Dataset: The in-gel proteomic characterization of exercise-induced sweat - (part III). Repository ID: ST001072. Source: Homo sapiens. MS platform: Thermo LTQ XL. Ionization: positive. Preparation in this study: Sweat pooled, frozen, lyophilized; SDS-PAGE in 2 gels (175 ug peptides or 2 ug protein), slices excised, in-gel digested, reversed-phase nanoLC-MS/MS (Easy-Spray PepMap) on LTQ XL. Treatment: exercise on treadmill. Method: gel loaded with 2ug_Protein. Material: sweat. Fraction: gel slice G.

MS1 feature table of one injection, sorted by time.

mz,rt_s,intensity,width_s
376.899,3378,1.8e3,125
405.917,3385,1.6e3,106
929.983,3393,2.8e3,71
407.300,3409,3.1e3,53
394.300,3409,1.7e3,187
367.268,3409,1.6e3,61
579.350,3417,4.5e3,42
585.419,3417,3.5e3,53
1112.379,3417,1.5e3,65
607.402,3424,6.3e3,53
424.895,3424,2.3e3,76
430.913,3424,1.7e3,60
602.446,3429,2.0e3,26
520.137,3435,2.5e3,40
507.255,3441,1.2e4,19
987.675,3446,5.4e3,53
483.933,3446,2.6e3,76
964.260,3454,3.9e3,107
382.044,3462,2.4e3,130
987.473,3470,6.9e3,44
984.871,3470,6.1e3,32
985.069,3470,5.5e3,24
984.471,3470,3.6e3,76
366.138,3470,1.8e3,48
561.359,3478,2.9e4,39
357.146,3478,1.4e4,56
1020.000,3478,1.0e4,60
712.249,3478,1.0e4,55
984.671,3478,5.0e3,68
930.313,3485,1.4e4,24
1027.007,3485,9.0e3,52
908.951,3485,6.5e3,52
946.465,3485,4.6e3,60
921.094,3485,4.3e3,32
953.976,3485,4.2e3,44
927.151,3485,2.9e3,66
832.308,3493,6.3e3,36
859.416,3493,4.1e3,39
353.229,3501,1.8e4,44
391.283,3501,1.8e4,28
369.226,3501,1.6e4,28
391.208,3501,1.3e4,44
367.210,3507,6.7e3,36
369.263,3520,9.7e3,27
355.284,3520,3.0e3,38
523.383,3527,4.1e4,29
581.424,3527,2.3e4,29
753.474,3527,1.6e4,29
639.466,3527,8.2e3,29
873.475,3534,3.2e3,24
411.122,3534,1.9e3,33
811.515,3543,5.0e3,25
721.468,3543,4.8e3,25
931.516,3543,2.8e3,34
529.351,3543,1.8e3,34
849.632,3551,4.2e4,25
603.408,3551,3.1e4,34
779.512,3551,5.9e3,34
409.291,3551,7.4e2,76
823.537,3559,6.6e3,42
624.425,3559,8.9e2,67
810.554,3568,4.5e3,26
815.510,3568,2.3e3,34
767.532,3568,2.2e3,34
665.443,3568,1.1e3,51
563.375,3576,1.3e4,84
505.333,3576,4.2e3,84
551.353,3576,2.5e3,25
565.381,3576,8.1e2,51
562.362,3585,9.0e2,67
503.317,3593,1.4e3,92
619.436,3593,1.3e3,59
533.328,3593,9.2e2,59
447.291,3593,8.0e2,76
617.386,3593,6.4e2,59
639.627,3602,1.0e4,33
702.534,3602,1.6e3,33
551.502,3610,2.8e4,33
712.249,3610,1.9e4,33
591.494,3610,1.5e4,33
381.279,3610,1.5e4,57
586.539,3610,5.4e3,42
1072.305,3610,5.0e3,33
663.451,3610,3.9e3,50
674.503,3610,3.7e3,49
643.586,3610,3.7e3,33
397.274,3610,3.5e3,33
1129.315,3610,3.0e3,33
582.580,3610,2.9e3,41
623.487,3610,2.8e3,42
441.296,3610,2.7e3,93
1128.313,3610,2.6e3,33
383.294,3610,2.5e3,41
411.122,3610,2.0e3,41
395.258,3610,1.6e3,49
365.284,3610,1.6e3,33
1147.325,3610,1.6e3,33
357.146,3618,2.4e4,41
647.338,3618,4.4e3,40
695.433,3618,3.1e3,25
607.174,3618,2.9e3,33
908.950,3618,2.7e3,40
832.307,3618,2.5e3,65
419.314,3618,2.2e3,25
531.142,3618,2.1e3,33
859.415,3618,1.2e3,57
371.100,3627,3.9e4,40
1079.749,3627,5.7e3,24
387.150,3634,1.6e4,23
410.166,3634,1.6e4,32
369.140,3634,1.5e4,32
392.156,3634,9.7e3,23
428.177,3634,6.4e3,23
405.161,3634,5.8e3,23
1027.008,3634,4.1e3,73
946.969,3634,1.6e3,32
426.139,3642,4.0e3,68
987.474,3650,2.3e4,25
369.239,3650,1.4e4,33
1020.001,3650,3.9e3,57
408.128,3650,2.8e3,41
927.484,3658,4.0e4,25
1112.579,3658,3.4e4,33
927.316,3658,2.6e4,25
1116.178,3658,2.4e4,33
1390.972,3658,2.2e4,41
1115.978,3658,1.9e4,33
1116.577,3658,1.7e4,33
1390.722,3658,1.7e4,33
930.149,3658,1.5e4,33
1116.781,3658,9.7e3,44
1112.377,3658,8.5e3,33
930.650,3658,8.1e3,41
415.236,3658,5.4e3,57
930.983,3658,4.7e3,52
909.452,3658,2.2e3,73
414.188,3667,2.7e3,44
859.919,3667,1.6e3,65
802.407,3667,1.6e3,52
403.123,3667,1.6e3,41
393.297,3675,9.5e3,90
416.184,3675,3.5e3,44
802.075,3675,3.0e3,52
413.265,3683,3.3e3,92
657.233,3695,1.4e3,33
367.992,3698,3.2e3,81
394.300,3698,3.2e3,65
382.044,3718,1.8e3,100
376.899,3729,4.8e3,11
431.890,3732,1.7e3,10
352.339,3739,2.7e3,18
668.176,3754,1.2e3,23
833.241,3754,8.0e2,30
476.380,3754,7.5e2,44
611.183,3754,7.2e2,36
355.053,3757,8.7e2,36
375.094,3757,5.5e2,56
433.888,3760,1.1e3,36
759.221,3760,8.6e2,28
441.297,3760,8.0e2,36
431.068,3766,9.3e2,43
549.022,3766,8.7e2,32
541.120,3766,7.1e2,39
436.879,3766,7.0e2,45
375.852,3766,7.0e2,30
669.174,3766,6.7e2,48
755.247,3766,5.9e2,68
615.140,3766,5.4e2,25
654.140,3770,6.1e2,28
350.787,3773,1.1e3,61
522.133,3773,8.1e2,37
448.098,3773,6.4e2,41
565.070,3777,9.6e2,60
686.201,3777,6.7e2,48
1038.267,3781,5.4e2,40
760.220,3785,7.9e2,36
376.844,3790,6.8e2,35
507.098,3794,6.5e2,68
361.792,3798,6.7e2,31
356.774,3802,7.3e2,45
357.823,3808,5.2e2,61
